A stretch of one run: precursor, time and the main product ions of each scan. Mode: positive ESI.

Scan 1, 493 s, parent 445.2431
#m/z,Intensität
81.0727,6
97.0664,5
123.1186,8
135.1209,5
141.0236,6
145.1037,9
147.1221,5
179.0725,15
217.1621,6
259.0435,9
286.1937,5
287.1136,5
315.1050,10
333.1146,5
371.1742,5
389.1768,15
403.3358,6
429.3506,6
442.3419,8
443.2733,7
443.3469,100
445.2490,23

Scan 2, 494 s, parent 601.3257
#m/z,Intensität
177.0322,3
179.0719,12
197.0820,1
215.0489,1
241.0284,1
259.0403,14
260.0437,1
315.1041,36
316.1079,4
427.1935,1
443.1911,4
445.2060,2
471.1867,10
472.1899,2
499.2559,11
500.2577,2
501.2699,4
527.2509,16
528.2535,4
545.2622,16
546.2652,4
601.3257,100

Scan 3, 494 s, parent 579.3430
#m/z,Intensität
152.9985,6
162.9829,7
180.9939,45
191.0145,3
199.0045,9
216.9949,7
219.0096,8
235.0056,34
236.0089,2
237.0577,9
244.9899,19
263.0012,100
264.0047,9
275.0738,2
281.0125,4
291.0705,4
293.1223,3
319.0652,15
337.0753,3
375.1289,6
393.1411,6
449.2042,8

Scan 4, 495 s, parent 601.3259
#m/z,Intensität
177.0323,3
179.0721,15
197.0819,2
259.0400,16
260.0433,2
315.1041,40
316.1078,5
369.1163,1
427.1940,2
443.1907,4
445.2060,2
471.1862,9
472.1891,2
489.1963,1
499.2550,11
500.2570,3
501.2701,5
527.2510,16
528.2538,4
545.2622,17
546.2651,5
601.3260,100

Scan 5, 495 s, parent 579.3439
#m/z,Intensität
152.9983,6
162.9823,8
180.9938,46
191.0139,3
199.0045,9
216.9946,8
219.0099,8
235.0056,34
236.0095,2
237.0576,9
244.9900,19
263.0012,100
264.0045,10
275.0738,3
281.0120,5
291.0692,3
293.1212,3
319.0649,15
337.0757,3
375.1293,6
393.1401,6
449.2046,8

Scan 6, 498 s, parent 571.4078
#m/z,Intensität
95.0896,7
97.0673,15
115.0784,100
116.0816,7
117.0947,10
157.1292,8
173.1217,11
261.1132,6
309.0675,9
309.1326,6
311.1889,17
329.2005,11
337.1130,10
369.2343,7
383.2130,14
387.2409,16
445.2901,17
503.3295,12
505.3383,6
561.3730,7
568.3802,7
569.4152,56

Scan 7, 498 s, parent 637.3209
#m/z,Intensität
147.1204,8
239.0522,4
295.1181,3
337.0315,29
338.0341,4
393.0953,38
394.0977,7
469.1279,6
525.1923,33
526.1957,9
581.2562,100
582.2600,34
583.2628,7
637.3202,38

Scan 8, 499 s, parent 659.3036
#m/z,Intensität
133.0900,1
391.1766,1
582.2577,1
583.2626,2
601.3287,2
637.3210,2
639.3320,2
656.4384,1
657.3814,1
657.4700,12
659.3038,100

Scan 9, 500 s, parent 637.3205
#m/z,Intensität
147.1195,8
239.0522,3
295.1151,3
337.0312,27
338.0316,3
393.0946,42
394.0974,5
469.1273,7
525.1925,32
526.1915,8
581.2561,100
582.2603,30
583.2631,5
637.3198,36

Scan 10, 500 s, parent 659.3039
#m/z,Intensität
136.0666,3
601.3294,3
639.3256,3
656.4633,4
657.3882,3
657.4707,25
659.3036,100

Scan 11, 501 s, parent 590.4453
#m/z,Intensität
87.0469,22
108.0876,19
117.0929,88
143.0364,57
175.1366,65
180.9936,41
189.0432,45
209.0137,14
215.1365,15
227.0976,19
233.0943,39
233.1823,22
245.1041,19
323.1567,22
379.2158,95
380.2194,15
397.2264,100
398.2325,30
477.2038,17
533.2650,61
534.2637,14
587.4060,16

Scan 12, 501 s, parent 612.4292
#m/z,Intensität
99.0084,2
117.0949,4
143.0371,1
155.0728,2
175.1373,2
180.9924,7
199.0052,2
233.1770,1
237.0612,2
259.0421,2
269.1429,5
275.0314,2
315.1031,4
331.1021,1
389.1776,1
409.1343,2
447.3043,1
561.2588,3
609.3513,2
609.4234,2
610.3548,1
612.4287,100

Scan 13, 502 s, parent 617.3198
#m/z,Intensität
167.0720,4
179.0716,9
195.0664,4
259.0399,14
269.1426,23
275.0339,6
315.1038,28
331.0992,6
389.1796,11
393.9789,6
413.9842,5
415.9821,4
455.9969,8
476.0005,7
478.0013,12
515.2469,4
540.0168,33
543.2478,6
558.0271,11
561.2575,12
613.9333,6
617.3202,100

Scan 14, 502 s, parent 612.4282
#m/z,Intensität
99.0098,1
117.0922,2
155.0746,1
175.1379,1
179.0726,2
180.9917,2
199.0047,1
209.0613,1
259.0407,2
269.1430,2
283.2699,4
315.1035,4
333.1132,1
389.2607,1
417.2452,1
447.3086,1
505.3509,1
543.2491,1
609.3464,3
609.4163,2
610.3533,2
612.4287,100

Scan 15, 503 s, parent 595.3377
#m/z,Intensität
89.0265,8
99.0103,21
117.0947,6
145.0897,5
152.9991,19
155.0735,19
162.9829,16
173.0848,8
180.9935,100
196.9912,5
199.0030,20
237.0576,12
253.0547,6
263.0059,5
278.9919,5
297.0080,6
311.1295,5
353.0692,6
409.1324,11
465.1989,5
593.3421,4
593.4122,7

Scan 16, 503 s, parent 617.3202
#m/z,Intensität
167.0711,6
179.0713,15
259.0414,15
269.1412,23
275.0330,7
315.1025,32
316.1070,5
331.0988,8
333.1125,6
389.1788,17
393.9803,6
413.9834,5
455.9955,8
476.0026,7
477.9984,14
540.0184,40
543.2444,6
558.0286,15
561.2546,9
613.9341,7
614.4396,5
617.3210,100

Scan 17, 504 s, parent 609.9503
#m/z,Intensität
99.0093,44
115.0776,24
117.0930,74
157.1092,34
157.1279,25
173.0840,23
175.1365,85
176.1420,22
180.9927,100
186.1308,24
199.0039,38
215.1351,24
233.1798,62
283.2706,55
313.2047,23
371.2457,39
389.2613,48
417.2472,31
447.2986,44
505.3366,34
563.3858,71
607.4356,43

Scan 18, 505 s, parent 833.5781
#m/z,Intensität
133.0892,1
177.1144,1
184.0780,3
309.2831,4
310.2890,4
311.2909,1
365.1465,1
830.5231,1
830.5810,1
830.6254,1
831.4879,1
831.5172,1
831.9821,1
833.5777,100

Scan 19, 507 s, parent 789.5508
#m/z,Intensität
133.0892,1
184.0759,4
309.2840,3
310.2891,4
311.2881,1
337.1055,1
365.1425,1
445.2410,2
475.3317,1
551.3314,1
785.5538,1
786.5623,1
787.4609,1
787.5149,1
787.5685,1
787.9584,1
789.5493,100

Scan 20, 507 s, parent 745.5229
#m/z,Intensität
184.0770,1
309.2863,2
310.2890,2
311.2899,1
745.5236,100

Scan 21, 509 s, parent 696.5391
#m/z,Intensität
89.0615,4
133.0889,7
177.1152,3
309.2849,100
310.2884,20
311.2901,2
696.5406,4

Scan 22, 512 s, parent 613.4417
#m/z,Intensität
309.2856,1
310.2888,1
311.2903,1
317.1782,1
611.4190,15
611.9224,11
613.4420,100

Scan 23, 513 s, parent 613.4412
#m/z,Intensität
89.0626,1
309.2827,1
310.2932,1
317.1788,1
427.3711,1
610.3514,1
610.4265,1
611.4199,26
611.9221,16
613.4417,100

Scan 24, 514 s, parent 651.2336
#m/z,Intensität
309.2854,14
310.2904,3
337.1115,100
338.1146,20
339.1183,3
648.4409,3
648.9370,2
649.4567,2

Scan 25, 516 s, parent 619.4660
#m/z,Intensität
87.0475,4
108.0879,5
117.0931,10
157.1255,5
175.1360,7
269.9409,3
289.9473,5
329.9659,5
331.9597,8
351.9660,6
393.9789,16
395.9689,3
413.9856,10
415.9806,13
455.9967,17
457.9891,5
476.0027,19
477.9994,37
478.9935,4
540.0162,100
541.0167,9
558.0272,31

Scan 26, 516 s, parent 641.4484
#m/z,Intensität
117.0933,3
175.1373,2
186.1267,1
233.1793,1
255.1641,1
297.2853,3
305.1604,1
313.2090,1
325.2018,1
331.2163,1
337.1111,1
371.2469,1
389.2574,2
447.3001,1
505.3475,2
545.3796,1
563.3912,1
621.4347,1
622.4359,1
638.4333,1
639.4391,1
641.4499,100

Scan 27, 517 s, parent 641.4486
#m/z,Intensität
117.0933,2
157.1074,1
175.1376,2
186.1261,1
233.1805,1
297.2811,2
313.2031,1
325.2056,1
331.2158,1
337.1111,1
371.2505,1
389.2596,1
390.2587,1
429.2885,1
447.3049,1
448.3141,1
505.3445,2
563.3846,2
621.4284,1
638.4456,1
639.4433,1
641.4487,100

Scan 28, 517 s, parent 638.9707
#m/z,Intensität
81.0343,19
115.0782,32
117.0936,95
157.1063,65
175.1360,100
186.1284,47
233.1815,56
297.2853,38
313.2006,23
325.2041,33
331.2162,33
337.1123,38
371.2485,33
389.2600,59
447.3006,57
448.3034,22
505.3452,79
563.3891,31
621.4283,40
622.4299,20
637.3608,26
637.4143,24

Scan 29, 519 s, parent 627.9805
#m/z,Intensität
81.0334,21
99.0821,13
108.0875,17
115.0778,29
117.0930,100
157.1255,15
175.1351,46
233.1801,31
255.1601,18
291.2208,13
313.2043,22
331.2177,25
371.2452,12
389.2585,50
390.2599,11
447.2978,62
503.3230,12
505.3436,48
563.3922,38
564.3920,14
621.4268,40
625.0562,16

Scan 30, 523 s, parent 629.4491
#m/z,Intensität
87.0466,8
97.0669,18
99.0823,8
115.0772,100
116.0818,13
117.0909,17
173.1199,8
175.1377,9
185.1201,12
311.1875,11
329.2007,11
369.2360,12
387.2422,23
389.2571,12
445.2882,19
447.2980,9
503.3266,8
561.3718,11
619.4194,8
626.9127,8
627.4175,9
627.4590,16

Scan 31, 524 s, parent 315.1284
#m/z,Intensität
105.0362,35
106.0399,4
149.0628,100
150.0655,12

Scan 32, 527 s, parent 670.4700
#m/z,Intensität
81.0325,1
99.0816,1
117.0924,3
175.1361,2
176.1396,1
186.1270,1
233.1764,1
255.1622,1
291.2267,1
313.2046,1
371.2479,1
389.2562,2
447.3014,1
505.3400,2
563.3842,1
621.4271,1
667.4052,1
667.4703,1
667.5238,2
668.5262,1
668.9609,1
670.4694,100

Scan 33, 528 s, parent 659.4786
#m/z,Intensität
81.0333,10
115.0776,14
117.0926,100
136.0645,15
157.1254,18
175.1360,54
186.1260,11
233.1789,23
255.1588,13
313.2035,30
331.2155,22
371.2485,14
389.2586,44
390.2623,13
447.2996,41
448.3044,11
505.3451,36
506.3503,11
563.3873,34
621.4367,22
622.4296,10
657.5009,18

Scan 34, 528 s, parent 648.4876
#m/z,Intensität
87.0467,4
99.0831,4
108.0886,7
115.0770,4
117.0932,13
137.1101,3
157.1255,5
175.1354,8
233.1806,3
337.1107,100
338.1150,11
645.5077,3

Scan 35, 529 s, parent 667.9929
#m/z,Intensität
115.0782,12
117.0934,87
157.1072,30
175.1356,100
186.1274,37
215.1511,12
233.1799,44
255.1616,15
291.2190,14
313.2028,30
331.2169,15
337.1126,13
371.2520,18
389.2609,38
447.3046,73
503.3289,14
505.3414,40
563.3860,42
564.3957,21
621.4287,20
664.4750,11
665.4448,29

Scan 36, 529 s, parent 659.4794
#m/z,Intensität
81.0335,12
99.0819,13
115.0797,16
117.0931,100
136.0643,12
157.1078,17
157.1237,19
175.1355,62
186.1279,16
233.1791,33
313.2057,32
331.2153,26
371.2475,19
389.2583,55
390.2622,17
447.3014,60
448.3057,13
505.3453,51
506.3480,15
563.3877,42
564.3894,16
621.4299,37

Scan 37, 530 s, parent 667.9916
#m/z,Intensität
81.0323,17
115.0782,25
117.0937,91
157.1070,37
175.1359,91
186.1273,56
233.1778,50
313.2043,38
331.2147,36
371.2445,18
389.2581,100
407.2101,18
445.2890,16
447.3007,75
448.3032,21
505.3449,49
506.3431,20
563.3867,58
621.4322,44
665.4570,17
665.5110,22
666.4430,15

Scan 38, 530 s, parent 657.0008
#m/z,Intensität
99.0833,20
115.0783,27
117.0938,100
157.1078,24
157.1243,22
175.1359,67
186.1285,17
233.1791,38
313.2043,35
331.2156,28
371.2485,17
389.2580,68
390.2651,19
447.3002,70
448.3040,14
503.3293,12
505.3437,58
506.3495,17
563.3857,48
564.3919,16
621.4294,40
622.4371,15

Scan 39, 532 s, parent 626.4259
#m/z,Intensität
541.0173,9
603.9252,3
622.0381,3
623.0441,100
624.0460,28
626.4242,39

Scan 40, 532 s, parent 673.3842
#m/z,Intensität
407.2121,6
669.9619,5
670.4703,100
670.9710,74
671.4728,32
673.3800,13

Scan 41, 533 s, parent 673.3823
#m/z,Intensität
407.2120,9
617.3185,2
669.9641,12
670.4693,100
670.9701,82
671.4738,38
673.3816,22

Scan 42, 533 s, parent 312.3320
#m/z,Intensität
88.0778,12
95.0533,2
105.0359,31
149.0624,74
150.0654,5
310.3162,5
312.3319,100

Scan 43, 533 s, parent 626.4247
#m/z,Intensität
101.0617,2
477.0053,2
478.9988,3
540.0165,2
541.0205,9
559.0294,3
622.0425,5
623.0442,100
624.0457,23
626.4232,12

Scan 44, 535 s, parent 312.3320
#m/z,Intensität
88.0778,9
105.0359,30
149.0617,100
150.0664,4
310.3138,3
312.3310,81

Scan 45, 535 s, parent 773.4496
#m/z,Intensität
184.0739,2
337.1112,26
338.1165,5
459.3324,100
460.3345,35
461.3387,5
487.1779,2
771.4853,2

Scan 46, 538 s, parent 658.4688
#m/z,Intensität
97.0668,6
115.0775,70
117.0927,10
136.0643,8
173.1201,7
175.1384,6
271.1970,5
289.2088,5
305.1642,9
311.1863,13
329.1978,8
369.2348,5
387.2404,21
445.2845,14
561.3721,6
619.4155,5
632.4405,5
655.3491,5
655.4456,100
655.9469,80
656.4497,43
656.9481,8

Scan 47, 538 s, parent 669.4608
#m/z,Intensität
115.0771,4
117.0945,2
141.0207,1
143.1081,2
151.0053,2
157.1269,2
169.0154,4
173.1216,2
187.0262,3
197.0112,10
215.0229,3
225.0839,2
233.0354,2
271.0884,4
289.0964,2
445.2825,2
447.3001,2
666.7527,2
667.0960,3
667.4339,4
667.5233,3
669.4603,100

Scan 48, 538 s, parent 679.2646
#m/z,Intensität
87.0463,2
108.0877,3
117.0931,7
175.1365,4
337.1105,35
338.1138,11
365.1417,100
366.1458,20
367.1469,2

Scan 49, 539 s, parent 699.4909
#m/z,Intensität
99.0814,1
117.0938,3
157.1056,1
175.1353,3
186.1261,2
215.1486,1
233.1796,1
255.1598,1
311.3013,2
331.2106,1
371.2470,1
389.2580,2
429.2923,1
447.2953,2
505.3436,2
563.3876,2
564.3852,1
621.4301,2
679.4688,2
680.4792,1
697.4877,1
699.4897,100

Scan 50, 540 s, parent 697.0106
#m/z,Intensität
99.0824,18
115.0770,34
117.0935,100
157.1073,46
175.1359,78
186.1262,29
215.1466,20
233.1799,44
291.2197,20
313.2053,28
331.2137,42
371.2433,16
389.2570,70
447.2980,77
448.3030,14
505.3424,54
506.3488,24
563.3822,50
621.4311,55
622.4332,15
679.4688,43
680.4712,13

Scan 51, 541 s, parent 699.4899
#m/z,Intensität
115.0771,1
117.0925,3
157.1070,1
157.1256,1
175.1350,2
186.1270,1
233.1769,1
311.3015,1
313.2016,1
331.2147,1
371.2443,1
389.2578,2
447.3000,3
448.3033,1
505.3420,2
506.3482,1
563.3860,2
621.4240,2
622.4342,1
679.4690,2
699.4899,100

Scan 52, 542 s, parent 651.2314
#m/z,Intensität
337.1097,100
338.1135,24
339.1154,3

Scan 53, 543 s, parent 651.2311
#m/z,Intensität
337.1100,100
338.1129,20

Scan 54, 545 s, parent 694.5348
#m/z,Intensität
81.0313,24
99.0826,31
115.0772,79
117.0928,100
157.1063,52
175.1359,84
186.1278,51
233.1783,33
313.2032,46
331.2174,32
371.2419,23
389.2577,59
447.3015,70
505.3405,72
563.3868,64
621.4305,51
622.4344,23
679.4717,42
680.4711,23
691.4598,49
692.4632,36
692.9779,22

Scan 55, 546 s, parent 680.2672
#m/z,Intensität
87.0458,4
99.0823,2
108.0885,5
115.0775,5
117.0933,6
157.1247,4
175.1349,4
233.1788,2
337.1094,44
338.1121,9
365.1411,100
366.1451,19
367.1492,4
677.4579,11
677.9581,9
678.4587,5

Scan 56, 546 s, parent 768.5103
#m/z,Intensität
89.0622,3
133.0877,5
144.0795,3
145.1014,2
166.0929,4
177.1134,5
178.1185,2
184.0766,5
188.1057,4
275.2355,3
291.2344,4
337.1122,4
338.1156,2
533.3528,3
577.3749,3
699.4944,3
765.4343,2
766.0356,2
766.4239,2
766.5239,5
768.5031,100

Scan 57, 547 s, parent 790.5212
#m/z,Intensität
124.0838,3
133.0886,5
144.0773,3
149.0984,2
166.0932,2
177.1149,3
184.0762,30
185.0769,3
188.1061,4
232.1339,3
337.1113,9
338.1129,2
445.2367,6
446.2380,5
702.9597,3
787.5428,4
788.0467,4
788.5442,4
790.5195,100

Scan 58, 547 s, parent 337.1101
#m/z,Intensität
298.3177,13
335.1813,3
337.1105,100

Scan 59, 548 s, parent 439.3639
#m/z,Intensität
93.0716,3
95.0892,5
109.1035,3
121.1038,3
135.1201,7
137.1354,7
145.1024,3
147.1175,3
149.1028,3
163.1135,3
163.1526,6
173.1347,4
177.1315,3
177.1657,3
189.1686,3
233.1561,3
233.1900,5
261.2238,3
287.2424,5
301.2244,3
421.3547,3
439.3635,100

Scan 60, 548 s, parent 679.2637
#m/z,Intensität
87.0464,2
108.0877,2
115.0777,4
117.0926,2
337.1096,46
338.1112,9
365.1416,100
366.1448,25
367.1494,3
677.4067,2
677.4576,11

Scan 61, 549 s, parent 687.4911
#m/z,Intensität
115.0777,46
116.0809,6
117.0929,8
156.0972,7
173.1225,6
175.1348,6
185.1192,4
233.1777,5
311.1888,8
329.1976,6
369.2327,4
387.2396,13
445.2841,10
447.3005,7
503.3251,10
561.3712,7
619.4136,5
661.4639,5
684.4653,100
684.9687,82
685.4696,42
685.9731,14

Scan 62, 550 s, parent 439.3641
#m/z,Intensität
95.0842,6
107.0851,7
109.1046,8
135.0846,5
135.1212,5
149.0979,7
233.1545,8
233.1916,6
257.1930,6
439.3641,100

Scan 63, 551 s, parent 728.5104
#m/z,Intensität
117.0935,3
157.1057,1
175.1348,3
184.0752,6
186.1279,2
233.1779,1
313.2008,1
331.2122,1
389.2578,2
445.2845,1
447.2996,4
505.3450,2
563.3875,2
621.4274,2
679.4734,1
724.4716,1
724.9799,9
725.4201,1
725.4836,7
725.9874,3
726.4803,2
728.5109,100

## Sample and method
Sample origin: Homo sapiens
Mass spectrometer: maXis
Preparation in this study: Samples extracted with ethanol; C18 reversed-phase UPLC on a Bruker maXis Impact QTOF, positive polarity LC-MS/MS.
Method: C18 RP-UPLC maXis Impact positive mode
Material: feces
Clinical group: healthy late preterm infant
